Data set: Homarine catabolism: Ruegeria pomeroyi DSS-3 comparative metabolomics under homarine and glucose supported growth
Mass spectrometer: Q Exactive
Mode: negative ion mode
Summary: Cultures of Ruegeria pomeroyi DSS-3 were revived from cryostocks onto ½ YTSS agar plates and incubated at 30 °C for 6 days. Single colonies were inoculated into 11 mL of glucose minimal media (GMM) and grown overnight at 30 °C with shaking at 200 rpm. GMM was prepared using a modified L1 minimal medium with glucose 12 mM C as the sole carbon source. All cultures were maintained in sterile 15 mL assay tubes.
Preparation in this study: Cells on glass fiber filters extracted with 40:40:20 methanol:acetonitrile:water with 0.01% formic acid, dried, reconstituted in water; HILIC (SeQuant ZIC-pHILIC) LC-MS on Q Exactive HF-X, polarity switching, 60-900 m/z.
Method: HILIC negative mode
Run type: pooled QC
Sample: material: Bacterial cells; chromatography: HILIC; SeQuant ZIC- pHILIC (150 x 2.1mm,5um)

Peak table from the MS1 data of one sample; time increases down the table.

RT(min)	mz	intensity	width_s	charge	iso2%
14.04	105.044	1.2e5	3	-	-
14.04	157.122	9.0e4	97	-	-
14.04	130.040	1.2e5	4	-	-
14.04	118.040	1.2e5	5	-	-
14.05	134.035	1.1e5	4	-	-
14.06	123.901	8.4e4	5	-	-
14.06	260.839	1.1e5	4	-	-
14.06	74.023	1.0e5	6	-	-
14.07	236.883	2.7e5	5	-	-
14.08	227.032	1.5e5	3	-	-
14.08	101.023	1.3e5	11	-	-
14.08	84.008	9.6e4	7	-	-
14.08	215.074	1.7e5	21	-	-
14.08	87.044	1.4e5	14	-	-
14.08	143.107	1.1e5	10	-	-
14.09	115.075	1.5e5	85	-	-
14.09	232.883	1.3e5	7	-	-
14.09	124.003	1.1e5	10	-	-
14.09	93.033	9.8e4	4	-	-
14.09	80.964	2.9e5	10	-	-
14.09	254.894	2.5e5	15	-	-
14.09	95.951	1.6e5	8	-	-
14.09	74.023	1.6e5	5	-	-
14.09	152.917	1.0e5	7	-	-
14.09	198.918	1.4e5	7	-	-
14.09	87.007	9.3e4	1	-	-
14.10	96.712	2.1e5	4	-	-
14.10	314.877	2.7e5	5	-	-
14.10	179.882	2.0e5	14	-	-
14.10	61.036	1.4e5	4	-	-
14.10	123.901	1.3e5	7	-	-
14.11	61.017	3.5e5	3	-	-
14.11	218.905	1.4e5	7	-	-
14.11	198.927	1.2e5	5	-	-
14.11	61.037	9.4e4	1	-	-
14.11	294.890	9.2e4	2	-	-
14.11	448.916	8.5e4	4	-	-
14.11	99.924	1.5e5	45	-	-
14.12	330.842	1.0e5	4	-	-
14.12	435.920	2.7e5	2	-	-
14.12	112.984	2.3e5	77	-	-
14.12	100.959	1.7e5	10	-	-
14.12	81.952	1.2e5	9	-	-
14.13	87.007	6.9e4	3	-	-
14.14	195.931	1.8e5	8	-	-
14.14	145.051	2.3e5	1	-	-
14.14	82.029	2.2e5	2	-	-
14.14	68.013	1.9e5	4	-	-
14.14	117.018	1.7e5	8	-	-
14.14	91.021	1.4e5	21	-	-
14.14	152.917	1.1e5	9	-	-
14.14	132.056	2.9e5	5	-	-
14.14	131.035	1.3e5	1	-	-
14.14	148.051	1.0e5	4	-	-
14.15	97.207	2.5e5	2	-	-
14.15	96.712	2.4e5	5	-	-
14.15	121.043	2.2e5	7	-	-
14.15	330.842	1.2e5	1	-	-
14.15	205.159	8.0e4	5	-	-
14.16	128.034	1.2e5	7	-	-
14.16	98.966	9.2e4	5	-	-
14.16	97.965	6.3e4	4	-	-
14.17	232.874	7.0e4	5	-	-
14.17	611.144	6.1e4	6	-	-
14.17	61.115	1.8e5	13	-	-
14.17	86.023	1.4e5	8	-	-
14.17	194.783	1.4e5	3	-	-
14.17	61.036	1.4e5	3	-	-
14.17	211.912	6.9e4	5	-	-
14.18	88.003	2.6e5	14	-	-
14.18	65.013	1.6e5	5	-	-
14.18	92.024	1.3e5	4	-	-
14.18	260.839	7.7e4	9	-	-
14.18	163.062	6.7e4	2	-	-
14.18	195.069	1.0e5	3	-	-
14.19	73.028	9.9e4	13	-	-
14.19	130.040	6.0e4	2	-	-
14.19	122.035	5.8e4	6	-	-
14.19	134.894	6.7e4	21	-	-
14.20	305.068	7.9e4	2	-	-
14.20	112.998	7.7e4	15	-	-
14.20	141.000	6.9e4	6	-	-
14.20	143.915	9.1e4	22	-	-
14.20	227.027	8.4e4	2	-	-
14.20	63.999	7.1e4	2	-	-
14.20	88.039	5.7e4	2	-	-
14.20	276.842	2.0e5	9	-	-
14.21	248.973	7.3e4	4	-	-
14.21	92.049	7.0e4	4	-	-
14.21	134.915	8.8e4	6	-	-
14.22	110.035	7.7e4	10	-	-
14.22	65.997	6.7e4	3	-	-
14.22	61.016	2.6e5	2	-	-
14.24	171.910	1.2e5	7	-	-
14.24	61.036	6.9e4	4	-	-
14.24	145.051	1.5e5	2	-	-
14.24	85.998	9.9e4	2	-	-
14.24	87.007	6.9e4	4	-	-
14.25	96.712	7.9e4	1	-	-
14.26	90.970	1.6e5	6	-	-
